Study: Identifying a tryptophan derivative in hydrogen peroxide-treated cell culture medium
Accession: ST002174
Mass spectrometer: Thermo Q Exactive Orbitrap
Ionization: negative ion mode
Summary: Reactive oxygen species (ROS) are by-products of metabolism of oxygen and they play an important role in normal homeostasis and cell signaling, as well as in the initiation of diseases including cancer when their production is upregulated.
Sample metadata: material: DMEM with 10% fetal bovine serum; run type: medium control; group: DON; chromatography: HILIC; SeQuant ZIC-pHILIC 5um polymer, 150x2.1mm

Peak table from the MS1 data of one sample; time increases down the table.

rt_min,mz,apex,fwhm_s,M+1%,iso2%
13.94,107.035,2.3e5,14,4,-
14.05,270.925,8.9e5,26,-,-
14.05,252.915,5.6e5,25,-,-
14.21,348.903,3.0e5,25,-,-
14.33,96.976,2.6e5,14,-,-
14.35,88.987,6.9e5,14,2,-
14.37,174.937,1.4e6,47,-,-
14.40,336.859,2.1e5,24,-,-
14.44,96.959,8.1e7,7,-,-
14.44,314.877,3.1e5,20,-,-
14.44,194.877,2.9e5,8,-,-
14.44,194.975,2.6e5,7,-,-
14.44,330.842,1.9e5,20,-,-
14.47,216.909,1.4e6,25,-,-
14.51,292.895,2.1e5,16,-,-
14.51,236.883,1.7e5,16,-,-
14.53,96.959,1.0e8,10,0,5
14.53,194.927,3.8e7,17,0,9
14.53,118.941,9.9e5,37,-,-
14.53,97.958,7.2e5,16,-,-
14.53,176.916,4.9e5,17,-,-
14.53,254.894,4.0e5,19,-,-
14.53,152.917,2.8e5,26,-,-
14.55,195.926,5.7e5,17,-,-
14.55,136.939,2.1e5,24,-,-
14.58,96.976,1.2e6,16,-,-
14.60,96.942,9.4e5,13,-,-
14.60,194.876,2.9e5,8,-,-
14.70,138.970,4.4e5,11,-,-
14.77,270.925,7.1e5,9,-,-
14.77,252.915,3.3e5,8,-,-
14.77,348.903,1.8e5,8,12,12
14.81,106.040,3.7e5,22,-,-
14.81,216.981,2.2e5,12,8,6
15.23,96.968,6.3e5,335,-,-
15.26,74.993,2.5e5,49,-,-
15.40,154.965,2.0e5,12,-,-
15.70,232.924,1.7e5,355,-,-
16.53,106.040,7.1e5,54,5,-
17.08,107.035,2.2e5,54,-,-
17.59,106.040,2.8e5,17,-,-
18.01,194.905,5.0e5,43,-,-
18.01,116.927,4.9e5,42,-,-
18.03,74.993,2.5e5,226,-,-
18.42,112.936,5.2e5,12,-,-
18.91,154.946,2.8e5,423,-,-
18.93,172.957,1.7e6,488,-,-
18.98,145.097,1.1e6,26,6,-
19.05,153.112,2.0e5,24,-,-
19.46,74.993,2.6e5,309,-,-
20.00,173.104,1.8e6,27,0,-
20.02,183.112,8.3e5,28,-,-
20.02,131.082,2.0e5,25,4,-
20.11,235.953,3.0e5,500,-,-
20.77,107.035,4.3e5,28,3,-
20.77,109.040,2.3e5,36,-,-
20.77,83.024,2.0e5,53,-,-
20.79,106.040,1.4e6,25,-,-
21.60,90.970,1.0e6,584,-,-
21.97,107.035,2.0e5,21,-,-
23.10,172.970,1.8e5,226,-,-
23.63,156.907,2.3e5,26,20,30
24.16,94.992,1.1e6,221,-,-
24.23,146.965,2.9e5,58,-,-
24.38,156.942,3.6e5,262,-,-
24.44,95.979,2.0e5,43,-,-
24.47,106.040,8.3e5,6,-,-
24.47,109.040,1.8e5,6,-,-
24.51,185.971,2.7e5,41,-,-
24.54,311.892,2.0e5,35,-,-
24.57,228.869,5.0e5,14,-,-
24.57,100.967,2.3e5,21,-,-
24.57,294.814,1.7e5,18,-,-
24.61,80.011,4.6e6,39,-,-
24.61,184.969,6.1e5,18,-,-
24.61,246.942,3.5e5,27,-,-
24.61,663.808,2.7e5,20,-,-
24.61,379.889,2.6e5,26,30,-
24.61,228.957,2.0e5,39,-,-
24.61,397.860,1.9e5,30,-,-
24.61,463.371,1.8e5,22,-,-
24.61,454.853,1.7e5,20,-,-
24.64,122.966,2.1e7,39,1,1
24.64,409.886,9.4e5,20,-,-
24.64,189.942,7.5e5,34,-,-
24.64,526.829,7.0e5,20,-,-
24.64,495.842,4.9e5,20,-,-
24.64,791.740,4.3e5,19,-,-
24.64,480.854,4.2e5,28,-,-
24.64,162.923,4.2e5,25,-,-
24.64,190.943,4.0e5,34,-,-
24.64,420.865,3.6e5,24,-,-
24.64,190.954,2.5e5,33,-,-
24.64,379.388,2.1e5,24,-,-
24.64,789.406,2.1e5,18,-,-
24.64,387.879,2.0e5,25,-,-
24.64,696.781,1.9e5,22,-,-
24.64,527.331,1.9e5,20,-,-
24.68,140.977,4.5e6,40,-,-
24.68,824.728,3.4e6,22,11,4
24.68,348.388,2.0e6,24,49,-
24.68,420.877,1.3e6,22,9,-
24.68,473.860,1.2e6,22,7,-
24.68,145.983,1.2e6,32,-,-
24.68,590.816,8.8e5,24,7,-
24.68,162.996,7.1e5,14,-,-
24.68,183.983,6.2e5,18,-,-
24.68,537.833,5.4e5,22,-,-
24.68,771.746,5.2e5,18,-,-
24.68,557.842,5.0e5,22,-,-
24.68,610.825,4.9e5,20,-,-
24.68,579.825,4.5e5,19,-,-
24.68,599.834,4.1e5,19,-,-
24.68,652.791,3.5e5,22,-,-
24.68,601.807,3.3e5,20,-,-
24.68,694.808,3.2e5,18,-,-
24.68,432.370,3.0e5,24,36,-
24.68,294.994,2.9e5,26,-,-
24.68,401.012,2.9e5,25,-,-
24.68,683.441,2.8e5,20,-,-
24.68,588.843,2.5e5,16,-,-
24.68,683.816,2.5e5,16,-,-
24.68,754.084,2.3e5,18,-,-
24.68,714.817,2.3e5,20,-,-
24.68,707.771,2.2e5,18,-,-
24.68,186.971,2.1e5,32,-,-
24.68,672.826,1.9e5,16,-,-
24.68,705.800,1.9e5,20,-,-
24.68,74.269,1.8e5,22,-,-
24.68,632.808,1.8e5,19,-,-
24.68,685.791,1.8e5,22,-,-
24.71,162.959,8.1e7,34,1,1
24.71,228.931,7.2e7,30,2,1
24.71,400.868,4.8e7,25,4,1
24.71,294.904,4.5e7,28,3,1
24.71,334.896,3.6e7,28,3,8
24.71,347.886,2.4e7,24,4,-
24.71,367.882,1.8e7,24,5,-
24.71,268.924,1.3e7,30,2,2
24.71,440.861,1.3e7,25,4,2
24.71,184.967,1.1e7,41,-,-
24.71,506.833,9.7e6,24,6,3
24.71,612.798,8.4e6,24,7,3
24.71,206.949,7.7e6,33,3,2
24.71,272.922,7.2e6,30,3,2
24.71,378.886,5.3e6,24,-,-
24.71,484.851,5.1e6,24,7,3
24.71,312.914,4.8e6,28,4,2
24.71,356.904,3.9e6,28,6,2
24.71,546.826,3.5e6,24,7,5
24.71,389.877,3.2e6,24,8,-
24.71,440.886,3.1e6,27,6,3
24.71,314.900,3.1e6,22,5,-
24.71,96.987,2.4e6,35,-,-
24.71,431.868,2.3e6,22,5,-
24.71,462.869,2.2e6,22,9,-
24.71,718.763,1.7e6,20,15,-
24.71,401.370,1.7e6,22,-,-
24.71,559.815,1.6e6,20,9,-
24.71,453.850,1.6e6,22,-,-
24.71,368.384,1.4e6,22,58,-
24.71,665.781,1.4e6,20,11,-
24.71,325.904,1.3e6,24,7,-
24.71,685.776,1.1e6,19,15,-
24.71,632.794,1.0e6,20,13,-
24.71,568.833,1.0e6,20,11,-
24.71,515.851,1.0e6,22,11,-
24.71,504.860,9.5e5,20,13,-
24.71,546.851,8.8e5,22,-,-
24.71,738.759,8.0e5,19,-,-
24.71,295.405,8.0e5,25,-,-
24.71,451.878,7.0e5,22,-,-
24.71,205.965,6.5e5,18,-,-
24.71,524.870,6.0e5,22,-,-
24.71,621.816,4.8e5,16,-,-
24.71,493.869,4.6e5,20,-,-
24.71,654.790,4.2e5,20,-,-
24.71,908.710,3.9e5,22,-,-
24.71,652.816,3.8e5,20,-,-
24.71,613.299,3.5e5,19,-,-
24.71,390.379,3.3e5,24,74,-
24.71,535.861,3.3e5,22,-,-
24.71,630.834,3.2e5,21,-,-
24.71,674.799,3.1e5,16,-,-
24.71,641.825,3.0e5,19,-,-
24.71,315.402,3.0e5,25,47,-
24.71,354.893,2.7e5,19,-,-
24.71,844.723,2.6e5,20,-,-
24.71,560.317,2.5e5,19,56,-
24.71,736.799,2.5e5,19,-,-
24.71,802.745,2.4e5,20,-,-
24.71,161.975,2.4e5,16,-,-
24.71,666.282,2.2e5,24,71,-
24.71,719.265,2.1e5,14,121,-
24.71,241.921,1.9e5,28,-,-
24.71,749.763,1.8e5,18,-,-
24.71,650.844,1.8e5,14,-,-
24.71,516.353,1.7e5,16,66,-
24.71,619.844,1.7e5,14,-,-
24.75,188.939,3.7e7,34,-,-
